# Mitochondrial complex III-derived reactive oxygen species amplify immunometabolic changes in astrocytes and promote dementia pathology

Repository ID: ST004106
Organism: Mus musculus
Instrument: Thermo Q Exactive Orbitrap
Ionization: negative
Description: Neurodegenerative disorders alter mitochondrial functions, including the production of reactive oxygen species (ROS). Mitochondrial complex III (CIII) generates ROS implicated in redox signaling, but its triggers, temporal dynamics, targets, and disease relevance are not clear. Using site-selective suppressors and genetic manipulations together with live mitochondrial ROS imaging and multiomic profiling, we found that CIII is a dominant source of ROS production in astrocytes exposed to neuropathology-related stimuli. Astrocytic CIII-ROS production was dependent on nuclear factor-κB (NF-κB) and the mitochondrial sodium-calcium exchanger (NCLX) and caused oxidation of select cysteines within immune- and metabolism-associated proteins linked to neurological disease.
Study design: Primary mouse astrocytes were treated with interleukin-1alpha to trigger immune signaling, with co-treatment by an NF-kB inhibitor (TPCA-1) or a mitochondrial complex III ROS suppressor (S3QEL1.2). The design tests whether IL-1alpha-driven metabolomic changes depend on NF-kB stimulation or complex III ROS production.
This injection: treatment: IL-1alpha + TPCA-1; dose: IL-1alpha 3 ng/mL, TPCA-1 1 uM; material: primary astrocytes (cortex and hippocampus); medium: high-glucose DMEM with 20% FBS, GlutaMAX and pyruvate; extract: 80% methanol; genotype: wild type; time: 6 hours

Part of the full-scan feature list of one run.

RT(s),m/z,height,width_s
419,215.064,1.7e5,37
419,425.175,6.2e4,11
419,330.057,4.1e4,16
419,345.097,3.6e4,12
419,120.020,2.8e4,58
420,188.046,2.2e5,13
420,130.048,1.6e5,11
420,170.079,1.3e5,12
420,130.127,1.0e5,10
420,151.007,4.2e4,16
420,173.045,3.3e4,21
420,153.994,3.2e4,11
421,285.089,4.9e4,12
421,130.071,3.1e4,12
421,130.102,2.9e4,12
421,166.080,2.6e4,9
422,274.024,1.2e5,13
422,214.015,1.1e5,16
422,201.053,7.2e4,11
422,128.072,6.3e4,58
422,356.027,5.7e4,15
422,195.033,3.7e4,12
424,101.024,3.5e5,22
424,225.098,6.5e4,12
424,189.971,3.6e4,15
424,216.990,3.2e4,13
424,130.068,2.6e4,16
425,207.077,6.0e4,13
425,199.097,2.7e4,11
426,117.019,3.9e5,12
426,437.213,2.2e5,11
426,156.991,2.0e5,460
426,133.050,1.1e5,13
426,316.080,4.1e4,12
426,427.037,2.6e4,13
427,176.093,2.7e5,12
427,117.056,2.6e5,21
427,322.077,1.5e5,16
427,137.987,1.1e5,84
427,382.096,1.0e5,12
427,190.051,5.4e4,21
427,321.080,5.0e4,15
427,507.042,2.8e4,10
427,398.070,2.6e4,6
429,300.106,3.2e5,12
429,300.093,1.6e5,23
429,382.109,6.3e4,12
429,276.062,4.5e4,11
429,303.081,4.4e4,11
429,244.099,4.1e4,15
429,464.099,3.7e4,12
429,168.041,3.4e4,20
429,445.199,2.9e4,7
430,156.912,2.5e5,10
430,158.910,1.3e5,7
430,146.082,8.5e4,15
430,360.115,4.8e4,12
430,219.101,4.7e4,15
430,160.907,2.8e4,27
430,318.028,2.6e4,7
431,218.112,7.0e4,15
431,188.010,3.0e4,51
431,249.055,3.0e4,17
431,383.098,2.9e4,10
432,267.073,2.4e5,15
432,285.033,2.9e4,16
432,188.056,2.8e4,9
433,130.051,2.7e5,12
433,201.033,3.6e4,17
433,357.101,3.2e4,16
435,114.936,3.6e4,73
435,154.062,2.8e4,15
435,412.060,2.6e4,15
436,130.103,4.7e4,15
436,112.922,4.5e4,21
436,130.073,4.1e4,10
436,130.069,3.9e4,11
436,153.067,3.0e4,83
436,250.051,2.9e4,17
436,140.046,2.6e4,47
437,170.079,1.2e5,15
437,218.054,5.4e4,10
437,201.015,5.1e4,13
437,568.188,4.1e4,11
437,486.185,4.0e4,11
437,452.078,3.5e4,23
437,310.054,3.4e4,16
437,175.061,2.8e4,21
437,507.178,2.7e4,9
438,283.164,2.2e5,16
438,343.172,1.7e5,12
438,130.048,1.1e5,16
438,567.187,6.7e4,13
438,147.066,5.8e4,15
438,425.175,5.7e4,12
438,228.064,5.3e4,13
438,370.075,4.5e4,17
438,278.063,3.3e4,6
438,258.083,3.2e4,16
438,332.054,2.9e4,10
438,252.083,2.7e4,7
438,133.095,2.6e4,11
440,414.110,1.9e5,20
440,436.104,1.7e5,37
440,130.127,8.5e4,9
440,518.107,8.0e4,33
440,130.098,7.2e4,12
440,485.184,6.6e4,12
440,226.075,6.5e4,13
440,227.092,6.0e4,18
440,294.093,5.6e4,12
440,82.954,4.3e4,14
440,498.111,3.6e4,22
440,177.982,3.2e4,38
440,180.041,2.8e4,18
440,167.931,2.7e4,7
440,589.180,2.6e4,7
440,214.069,2.5e4,13
441,130.126,1.2e5,15
441,190.043,7.2e4,20
441,649.189,5.2e4,13
441,130.100,4.8e4,12
441,141.023,2.9e4,20
441,130.109,2.7e4,10
441,136.015,2.6e4,348
441,174.077,2.5e4,16
441,92.928,2.5e4,17
442,131.093,1.1e5,14
442,148.007,7.5e4,14
442,130.097,5.3e4,17
442,132.868,4.1e4,30
442,176.038,3.4e4,9
442,284.167,3.2e4,13
442,162.031,3.0e4,142
442,130.107,2.8e4,13
442,130.066,2.7e4,15
443,122.025,3.8e5,16
443,142.020,2.2e5,395
443,138.987,5.8e4,293
443,141.011,3.2e4,86
443,194.046,2.8e4,22
444,496.113,1.2e5,30
446,209.066,2.5e4,15
447,169.062,9.3e4,19
447,578.116,5.7e4,32
448,190.072,1.4e5,14
449,366.033,8.0e4,21
449,225.024,4.6e4,15
449,463.008,2.6e4,15
451,112.040,1.5e5,69
452,285.026,1.4e5,115
452,508.044,2.8e4,15
452,318.993,2.6e4,21
453,238.989,4.3e4,52
453,301.026,3.5e4,20
453,591.012,2.9e4,14
453,263.053,2.7e4,9
455,201.018,6.4e4,30
455,201.016,6.3e4,40
456,326.124,1.3e5,14
456,143.054,3.0e4,56
457,569.108,3.6e4,15
457,203.072,3.5e4,9
458,427.097,1.6e5,19
458,196.028,1.3e5,14
460,216.087,1.9e5,21
460,367.088,7.7e4,18
460,487.105,5.4e4,18
460,192.070,4.7e4,11
460,201.033,3.8e4,33
461,101.024,3.9e5,39
461,345.094,3.2e5,18
461,509.100,5.4e4,20
461,178.018,4.5e4,15
462,134.047,3.8e5,67
462,283.078,1.3e5,15
462,242.078,1.1e5,15
462,223.082,9.4e4,16
462,261.041,5.9e4,14
462,225.064,5.1e4,15
462,204.080,4.4e4,15
462,429.154,4.3e4,11
462,301.059,4.1e4,16
462,307.067,4.0e4,19
462,235.953,3.3e4,19
462,288.060,3.1e4,18
462,489.163,3.1e4,10
462,220.082,2.8e4,44
463,292.052,1.3e5,13
463,256.059,1.2e5,15
463,434.124,8.6e4,13
463,150.023,7.5e4,10
463,116.050,5.9e4,14
463,258.074,5.8e4,13
463,208.934,4.9e4,18
463,516.126,4.8e4,11
463,258.056,4.4e4,14
463,374.115,4.1e4,11
463,202.120,3.4e4,19
463,260.072,2.7e4,8
